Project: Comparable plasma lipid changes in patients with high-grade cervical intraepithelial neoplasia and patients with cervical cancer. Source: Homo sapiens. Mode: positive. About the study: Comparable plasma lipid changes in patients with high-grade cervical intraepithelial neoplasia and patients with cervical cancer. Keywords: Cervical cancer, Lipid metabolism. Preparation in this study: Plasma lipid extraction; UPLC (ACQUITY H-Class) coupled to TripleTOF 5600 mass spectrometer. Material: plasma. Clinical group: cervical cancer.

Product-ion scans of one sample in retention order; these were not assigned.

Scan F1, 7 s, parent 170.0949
59.059	3
65.050	1
68.052	3
92.054	4
93.056	5
111.087	3
153.072	4
170.096	100

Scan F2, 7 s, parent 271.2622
59.059	5
131.110	5
145.126	5
147.078	5
149.135	5
170.079	5
271.262	100
271.266	69

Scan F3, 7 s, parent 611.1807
221.075	3
267.004	3
281.045	3
355.065	3
356.062	7
372.104	3
442.869	3
462.747	3
484.917	3
486.991	3
609.302	3
611.176	100

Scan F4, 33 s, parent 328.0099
175.993	22
251.997	22
270.144	22
270.171	22
279.236	33
311.253	33
328.012	100

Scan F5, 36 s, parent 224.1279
58.074	3
77.038	3
165.051	7
207.158	10
224.125	100
224.129	63

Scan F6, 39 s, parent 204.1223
59.064	2
60.080	2
60.087	4
85.029	10
85.032	14
128.076	2
133.107	2
136.110	2
144.100	2
145.045	6
145.048	6
145.055	8
204.124	100

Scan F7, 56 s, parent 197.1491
113.033	49
113.037	76
152.927	100
152.934	76
155.076	76

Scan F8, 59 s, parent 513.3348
128.957	5
184.076	5
185.074	5
320.952	5
327.203	5
381.975	5
385.077	5
397.113	5
406.830	5
406.889	5
451.020	5
453.177	5
469.075	5
469.170	5
478.164	5
483.894	5
495.336	5
513.329	78
513.339	100

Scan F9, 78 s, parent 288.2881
69.076	5
235.207	11
253.212	11
271.250	17
271.257	22
271.262	39
271.276	17
272.172	5
288.284	100
288.289	72

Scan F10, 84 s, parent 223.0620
149.016	9
149.023	17
207.029	100
207.033	78
207.037	52
223.061	87

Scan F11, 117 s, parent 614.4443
177.110	50
357.076	100
508.816	50
510.082	50
597.454	100

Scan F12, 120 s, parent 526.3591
468.293	61
468.311	100
468.317	100
468.323	61
509.387	39
509.413	61
526.354	80

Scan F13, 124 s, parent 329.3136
98.981	30
98.984	30
98.996	20
174.991	100
176.978	20
176.989	30
252.994	60

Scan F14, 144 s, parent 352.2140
74.098	22
74.100	26
293.160	13
293.168	39
293.175	100
293.184	44
352.214	91

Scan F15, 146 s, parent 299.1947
57.076	4
71.091	9
281.056	9
282.183	9
299.192	100
299.197	72

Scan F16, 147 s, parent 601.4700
557.190	10
584.446	15
601.472	100

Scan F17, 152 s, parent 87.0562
59.051	8
59.073	4
69.051	4
87.053	75
87.057	84
87.059	100

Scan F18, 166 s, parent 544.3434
59.061	6
60.062	3
175.130	3
295.699	3
317.871	3
401.150	3
438.784	3
481.386	3
484.199	3
485.290	3
486.798	3
544.342	100
544.349	83

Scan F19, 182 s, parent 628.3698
566.316	15
598.656	10
628.365	65
628.372	100

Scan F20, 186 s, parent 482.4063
271.260	9
283.176	9
465.371	33
465.386	28
465.395	19
482.400	86
482.407	100

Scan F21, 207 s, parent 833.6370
685.411	5
743.497	5
816.376	5
816.578	5
831.035	5
833.631	73
833.640	100

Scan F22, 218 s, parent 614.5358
281.236	22
281.251	29
299.251	29
317.256	50
317.269	100
317.274	71
597.505	22
614.533	50
614.544	64

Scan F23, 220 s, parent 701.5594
192.139	5
314.181	5
534.393	5
573.405	5
639.375	5
639.764	5
639.828	5
639.886	5
639.929	5
641.266	5
657.866	5
684.394	10
701.555	50
701.562	100
701.570	40

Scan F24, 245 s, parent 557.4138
548.888	17
557.412	100
557.422	75

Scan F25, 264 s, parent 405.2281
323.211	9
323.226	24
323.231	28
364.245	14
405.227	81
405.232	100

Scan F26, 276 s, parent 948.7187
177.114	3
397.229	3
826.780	3
834.358	3
842.737	3
886.910	7
947.196	3
948.714	90
948.732	100

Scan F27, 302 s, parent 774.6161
199.057	3
669.179	3
687.023	3
712.784	6
730.856	6
774.612	100
774.624	50

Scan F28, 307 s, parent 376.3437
267.262	14
267.272	24
341.286	24
341.291	24
341.301	57
341.309	48
359.303	43
359.311	95
359.316	100
359.327	33
359.332	19
376.346	38

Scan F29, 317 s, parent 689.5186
243.167	5
689.511	100
689.518	75

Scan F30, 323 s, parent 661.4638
335.161	5
437.926	5
511.899	5
529.957	5
532.924	5
537.858	5
555.967	5
556.034	5
572.925	5
579.801	5
595.859	5
599.836	5
601.182	5
609.382	5
617.164	5
617.336	5
617.845	10
661.463	42
661.470	100
